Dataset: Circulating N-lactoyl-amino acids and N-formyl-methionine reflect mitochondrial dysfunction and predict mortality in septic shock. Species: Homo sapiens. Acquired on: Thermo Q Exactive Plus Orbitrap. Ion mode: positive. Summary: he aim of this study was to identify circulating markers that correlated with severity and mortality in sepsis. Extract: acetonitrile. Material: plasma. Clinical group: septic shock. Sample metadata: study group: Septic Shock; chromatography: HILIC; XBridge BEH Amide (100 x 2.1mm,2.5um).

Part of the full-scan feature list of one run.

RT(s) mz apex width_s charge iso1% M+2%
213 154.072 2.9e5 11 - - -
213 133.032 2.5e5 9 - - -
213 487.285 2.0e5 5 - - -
213 637.229 1.7e5 6 1 57 -
213 120.011 1.3e5 28 - - -
213 311.128 1.1e5 12 - - -
213 228.032 1.1e5 13 - - -
213 234.041 9.2e4 20 - - -
213 326.151 8.3e4 11 - - -
213 361.273 7.5e4 8 - - -
213 110.071 7.1e4 15 - - -
213 522.179 6.3e4 11 - - -
214 312.136 9.7e5 9 - - -
214 583.254 2.0e5 7 1 45 -
214 280.109 1.4e5 13 - - -
214 92.533 1.4e5 15 - - -
214 228.067 1.4e5 14 - - -
214 310.120 1.3e5 19 - - -
214 528.262 1.3e5 7 - - -
214 452.045 1.2e5 20 - - -
214 175.087 1.2e5 7 - - -
214 285.026 1.0e5 8 - - -
214 207.049 9.3e4 6 - - -
214 369.902 9.0e4 11 - - -
214 357.133 8.4e4 8 - - -
214 99.044 7.4e4 12 - - -
214 128.107 7.2e4 31 - - -
214 130.086 6.7e4 12 - - -
214 414.148 6.6e4 7 - - -
215 485.268 8.9e5 6 1 25 -
215 528.316 2.8e5 6 1 52 -
215 150.103 2.6e5 5 - - -
215 99.055 2.0e5 56 - - -
215 328.130 1.6e5 8 - - -
215 474.321 1.5e5 6 - - -
215 374.254 1.1e5 11 - - -
215 523.350 1.1e5 5 - - -
217 182.067 8.1e5 8 - - -
217 227.175 5.9e5 7 1 12 -
217 112.051 5.8e5 8 - - -
217 507.047 3.1e5 6 - - -
217 197.128 2.0e5 8 - - -
217 158.118 1.9e5 7 - - -
217 589.301 1.9e5 7 - - -
217 303.170 1.8e5 7 - - -
217 156.011 1.8e5 7 - - -
217 412.080 1.7e5 6 - - -
217 81.033 1.7e5 7 - - -
217 257.077 1.6e5 4 - - -
217 192.069 1.2e5 17 - - -
217 108.044 1.1e5 13 - - -
217 244.093 1.1e5 8 - - -
217 195.138 9.6e4 21 - - -
217 215.103 8.9e4 14 - - -
217 111.092 7.8e4 37 - - -
217 153.066 7.2e4 30 - - -
217 335.160 7.0e4 7 - - -
218 91.054 9.5e5 8 - - -
218 160.043 8.4e5 15 - - -
218 245.150 7.2e5 5 - - -
218 351.144 6.4e5 5 - - -
218 184.073 6.2e5 5 - - -
218 165.091 6.1e5 5 - - -
218 147.065 5.4e5 12 - - -
218 259.104 5.2e5 8 - - -
218 395.047 5.2e5 18 - - -
218 387.165 4.4e5 5 - - -
218 333.133 3.7e5 5 - - -
218 221.117 3.2e5 5 - - -
218 123.044 3.2e5 6 - - -
218 217.122 3.1e5 5 - - -
218 458.347 3.1e5 5 - - -
218 510.252 2.9e5 6 - - -
218 235.133 2.9e5 5 - - -
218 409.147 2.8e5 5 - - -
218 563.336 2.7e5 6 - - -
218 282.172 2.4e5 5 - - -
218 385.149 2.4e5 6 - - -
218 151.075 2.3e5 5 - - -
218 129.055 2.3e5 12 - - -
218 219.076 2.1e5 14 - - -
218 339.048 2.0e5 17 - - -
218 483.252 2.0e5 5 - - -
218 283.007 2.0e5 8 - - -
218 285.005 1.8e5 9 - - -
218 79.006 1.7e5 18 - - -
218 167.091 1.5e5 9 - - -
218 658.066 1.5e5 20 - - -
218 177.127 1.4e5 8 - - -
218 614.389 1.3e5 8 - - -
218 83.049 1.3e5 14 - - -
218 125.000 1.1e5 6 - - -
218 486.132 9.8e4 11 - - -
218 107.049 9.3e4 14 - - -
218 110.035 9.1e4 8 - - -
218 79.672 8.9e4 7 - - -
218 723.052 8.4e4 20 - - -
218 144.085 7.8e4 41 - - -
218 545.290 7.2e4 8 - - -
218 137.060 7.1e4 9 - - -
218 97.076 6.7e4 37 - - -
218 127.061 6.6e4 6 - - -
218 268.109 6.5e4 18 - - -
219 432.311 1.1e6 5 1 31 -
219 414.300 9.3e5 7 1 25 -
219 547.305 5.7e5 6 - - -
219 181.072 5.5e5 12 - - -
219 412.284 3.5e5 5 1 39 -
219 478.197 3.3e5 9 - - -
219 226.107 2.9e5 7 - - -
219 403.179 2.5e5 7 - - -
219 530.278 2.3e5 6 - - -
219 386.199 2.0e5 7 - - -
219 111.044 1.9e5 15 - - -
219 157.072 1.8e5 11 - - -
219 173.096 1.5e5 6 - - -
219 873.075 1.1e5 20 - - -
219 334.092 9.8e4 14 - - -
219 512.268 9.1e4 8 - - -
220 266.116 7.5e5 11 - - -
220 199.083 6.5e5 13 - - -
220 518.112 6.2e5 6 1 29 32
220 158.154 2.6e5 5 - - -
220 225.123 1.7e5 7 - - -
220 207.149 1.7e5 7 - - -
220 872.076 1.1e5 17 - - -
220 148.043 9.6e4 6 - - -
220 301.139 9.2e4 7 - - -
220 401.341 8.6e4 7 - - -
221 448.050 1.1e6 20 - - -
221 342.044 1.1e6 19 - - -
221 499.056 1.1e6 21 - - -
221 391.053 1.0e6 19 - - -
221 179.040 9.9e5 19 - - -
221 393.050 9.8e5 20 - - -
221 177.043 9.6e5 19 - - -
221 497.059 9.3e5 19 - - -
221 501.053 8.9e5 19 - - -
221 285.047 8.5e5 18 - - -
221 323.171 8.5e5 5 1 16 -
221 171.076 8.0e5 6 - - -
221 83.060 7.0e5 6 - - -
221 707.076 6.9e5 17 - - -
221 442.059 6.4e5 21 - - -
221 101.071 5.8e5 6 - - -
221 219.113 5.8e5 5 - - -
221 552.059 5.7e5 18 - - -
221 319.165 5.5e5 7 1 15 -
221 287.044 5.2e5 20 - - -
221 389.056 4.9e5 20 - - -
221 630.421 4.4e5 6 1 38 -
221 503.050 4.2e5 21 - - -
221 721.055 3.7e5 20 - - -
221 383.331 3.2e5 7 1 37 -
221 344.041 2.9e5 19 - - -
221 495.062 2.9e5 27 - - -
221 79.228 2.8e5 14 - - -
221 102.055 2.8e5 8 - - -
221 555.055 2.6e5 15 - - -
221 605.061 2.5e5 19 1 39 91
221 550.062 2.5e5 17 - - -
221 220.097 2.3e5 5 - - -
221 556.053 2.3e5 17 - - -
221 459.252 2.3e5 5 - - -
221 660.063 2.2e5 12 - - -
221 79.450 2.1e5 18 - - -
221 447.051 2.0e5 12 - - -
221 445.054 2.0e5 5 - - -
221 874.074 1.8e5 11 1 76 67
221 397.044 1.8e5 22 - - -
221 230.046 1.7e5 15 - - -
221 301.060 1.5e5 6 - - -
221 404.101 1.5e5 6 - - -
221 141.066 1.4e5 20 - - -
221 609.055 1.3e5 20 - - -
221 649.323 1.3e5 8 - - -
221 505.048 1.3e5 18 - - -
221 337.050 1.2e5 13 - - -
221 316.096 1.1e5 9 - - -
221 549.064 1.1e5 8 - - -
221 341.045 1.0e5 18 - - -
221 664.057 9.8e4 17 - - -
221 419.552 9.1e4 13 - - -
221 97.040 9.0e4 69 - - -
221 313.545 8.3e4 7 - - -
221 464.191 8.2e4 5 - - -
221 161.046 8.2e4 8 - - -
221 272.185 7.8e4 7 - - -
221 71.037 7.5e4 8 - - -
221 113.035 7.3e4 5 - - -
221 158.056 7.0e4 5 - - -
221 192.065 6.7e4 8 - - -
221 279.232 6.5e4 9 - - -
221 443.057 6.4e4 14 - - -
222 536.133 9.1e5 7 1 28 -
222 182.081 8.6e5 6 - - -
222 240.102 5.6e5 9 1 16 -
222 283.050 5.1e5 20 - - -
222 450.047 5.0e5 20 - - -
222 554.056 4.5e5 21 - - -
222 553.058 4.3e5 21 - - -
222 88.087 3.7e5 5 - - -
222 683.197 3.5e5 5 1 23 -
222 76.039 3.4e5 11 - - -
222 593.333 3.4e5 7 - - -
222 127.050 3.2e5 8 - - -
222 537.320 3.2e5 5 - - -
222 551.061 3.2e5 18 - - -
222 181.038 3.0e5 19 - - -
222 114.055 2.9e5 15 - - -
222 160.133 2.3e5 9 - - -
222 301.118 2.0e5 13 - - -
222 595.348 1.7e5 5 - - -
222 289.041 1.6e5 19 - - -
222 194.066 1.6e5 6 - - -
222 365.320 1.6e5 6 - - -
222 124.039 1.5e5 20 - - -
222 232.044 1.5e5 19 - - -
222 662.060 1.4e5 20 - - -
222 184.097 1.3e5 6 - - -
222 871.078 1.2e5 5 - - -
222 317.248 1.2e5 15 - - -
222 559.340 1.2e5 5 - - -
222 145.032 1.1e5 9 - - -
222 128.045 1.1e5 18 - - -
222 78.784 1.1e5 17 - - -
222 370.063 1.1e5 8 - - -
222 158.081 1.0e5 17 - - -
222 310.176 1.0e5 14 - - -
222 262.130 9.6e4 8 - - -
222 90.091 8.6e4 33 - - -
222 205.064 8.3e4 8 - - -
222 113.107 8.1e4 5 - - -
222 259.173 7.9e4 9 - - -
222 141.018 7.4e4 15 - - -
222 105.090 6.6e4 19 - - -
222 118.050 6.3e4 9 - - -
224 175.112 9.5e5 6 1 11 -
224 500.212 9.1e5 5 1 24 -
224 468.153 8.6e5 4 1 21 -
224 74.096 8.2e5 9 - - -
224 259.050 6.0e5 5 - - -
224 303.123 5.6e5 4 - - -
224 144.066 4.7e5 14 1 10 -
224 500.285 3.8e5 6 1 31 -
224 126.022 2.7e5 6 - - -
224 217.107 2.5e5 6 - - -
224 157.061 2.4e5 7 - - -
224 207.065 2.3e5 4 - - -
224 190.107 2.1e5 5 - - -
224 160.097 2.0e5 4 - - -
224 172.097 1.8e5 17 - - -
224 211.133 1.7e5 7 - - -
224 146.081 1.7e5 7 - - -
224 167.107 1.6e5 9 - - -
224 168.033 1.4e5 6 - - -
224 98.060 1.1e5 15 - - -
224 198.062 1.0e5 6 - - -
224 174.076 9.8e4 6 - - -
224 185.117 9.3e4 8 - - -
224 95.086 8.9e4 19 - - -
224 123.055 8.9e4 22 - - -
224 100.039 8.7e4 15 - - -
224 97.065 8.1e4 21 - - -
224 93.065 7.4e4 8 - - -
224 127.075 6.8e4 14 - - -
224 153.055 6.5e4 7 - - -
225 170.117 1.2e6 5 - - -
225 182.048 9.2e5 4 - - -
225 204.087 7.3e5 5 - - -
225 189.069 5.7e5 5 - - -
225 505.123 4.7e5 6 - - -
225 188.128 4.3e5 6 - - -
225 170.970 4.0e5 8 - - -
225 186.076 3.6e5 6 - - -
225 488.097 3.6e5 5 1 19 -
225 255.098 3.0e5 6 - - -
225 262.111 3.0e5 7 - - -
225 222.097 2.5e5 5 - - -
225 337.175 2.3e5 8 - - -
225 312.065 2.2e5 5 - - -
225 416.112 2.2e5 4 - - -
225 867.280 1.9e5 6 - - -
225 236.095 1.8e5 4 - - -
225 153.041 1.5e5 8 - - -
225 138.055 1.5e5 11 - - -
225 255.210 1.5e5 6 - - -
225 557.325 1.3e5 6 - - -
225 217.064 1.2e5 6 - - -
225 244.100 1.1e5 6 - - -
225 445.595 1.1e5 9 - - -
225 164.038 9.6e4 11 - - -
225 126.055 9.0e4 14 - - -
225 107.086 8.2e4 11 - - -
225 190.144 7.6e4 11 - - -
226 315.232 6.8e5 5 - - -
226 258.170 6.1e5 8 - - -
226 430.295 4.5e5 6 1 29 -
226 297.221 3.1e5 5 - - -
226 351.253 3.1e5 5 - - -
226 341.134 2.3e5 6 - - -
226 324.108 2.1e5 6 - - -
226 229.155 2.0e5 6 - - -
226 394.172 2.0e5 7 - - -
226 102.066 1.9e5 7 - - -
226 527.285 1.4e5 4 - - -
226 384.165 1.3e5 7 - - -
226 148.076 1.3e5 6 - - -
226 303.134 1.2e5 12 - - -
226 131.058 1.1e5 6 - - -
226 602.984 7.2e4 9 - - -
227 466.316 8.0e5 5 1 29 -
227 175.071 6.8e5 8 - - -
227 268.075 6.5e5 10 1 10 -
227 448.305 3.6e5 7 - - -
227 522.154 3.0e5 6 1 36 -
227 483.343 2.6e5 5 - - -
227 150.113 2.1e5 5 - - -
227 240.144 1.4e5 5 - - -
227 119.086 1.3e5 11 - - -
227 223.118 9.9e4 5 - - -
227 135.080 8.0e4 23 - - -
227 101.060 6.9e4 10 - - -
227 230.102 6.9e4 11 - - -
228 239.091 9.6e5 5 - - -
228 244.066 7.6e5 6 - - -
228 221.081 7.0e5 6 - - -
228 555.310 5.5e5 6 1 30 -
228 256.118 5.5e5 6 - - -
228 173.096 4.3e5 6 - - -
228 254.220 3.9e5 7 - - -
228 454.316 3.7e5 6 1 26 -
228 286.140 3.6e5 7 - - -
228 142.098 3.1e5 7 - - -
228 85.028 2.5e5 8 - - -
228 193.086 2.4e5 6 - - -
228 367.139 2.1e5 5 - - -
228 426.042 1.8e5 5 - - -
228 535.305 1.6e5 5 - - -
228 420.186 1.5e5 6 - - -
228 305.150 1.5e5 8 - - -
228 256.224 1.4e5 7 - - -
228 153.029 1.4e5 5 - - -
228 170.056 1.2e5 6 - - -
228 187.096 9.1e4 8 - - -
228 125.035 8.4e4 5 - - -
228 252.125 7.5e4 6 - - -
228 174.113 7.5e4 8 - - -
230 600.266 6.0e5 6 1 36 -
230 100.112 4.1e5 10 - - -
230 251.075 2.0e5 10 - - -
230 347.222 1.9e5 4 - - -
230 221.092 1.8e5 5 - - -
230 492.143 1.5e5 9 - - -
230 243.069 1.5e5 6 - - -
230 270.135 1.2e5 5 - - -
230 180.102 1.1e5 11 - - -
230 275.106 9.3e4 10 - - -
230 112.076 8.7e4 10 - - -
230 177.127 8.5e4 9 - - -
230 542.179 8.2e4 10 - - -
230 444.148 7.4e4 18 - - -
230 250.079 6.5e4 6 - - -
231 146.027 1.4e6 9 - - -
231 118.065 1.2e6 5 - - -
231 531.310 7.6e5 6 1 35 -
231 144.045 7.6e5 4 - - -
231 146.118 5.9e5 8 - - -
231 274.119 4.7e5 5 - - -
231 266.138 3.7e5 7 - - -
231 156.077 3.6e5 11 - - -
231 458.148 2.8e5 5 - - -
231 553.361 2.8e5 4 - - -
231 246.043 2.2e5 6 - - -
231 231.134 2.1e5 5 - - -
231 128.071 2.0e5 14 - - -
231 264.054 1.9e5 6 - - -
231 229.118 1.6e5 6 - - -
231 474.225 1.5e5 8 - - -
231 299.139 1.2e5 13 - - -
231 423.157 1.0e5 5 - - -
231 189.091 8.7e4 6 - - -
231 100.022 8.4e4 7 - - -
231 387.326 8.3e4 5 - - -
231 704.253 8.3e4 5 - - -
231 328.121 7.9e4 6 - - -
231 110.071 7.9e4 36 - - -
231 203.082 7.8e4 6 - - -
231 148.023 7.4e4 5 - - -
231 251.128 7.3e4 6 - - -
231 279.158 7.3e4 11 - - -
231 155.070 6.6e4 34 - - -
231 475.172 6.5e4 8 - - -
231 335.124 6.3e4 6 - - -
231 364.142 6.3e4 10 - - -
232 513.299 1.2e6 5 1 29 -
232 360.069 1.2e6 5 1 17 -
232 355.113 7.9e5 5 - - -
232 528.317 5.9e5 5 1 27 -
232 698.234 5.6e5 9 1 33 -
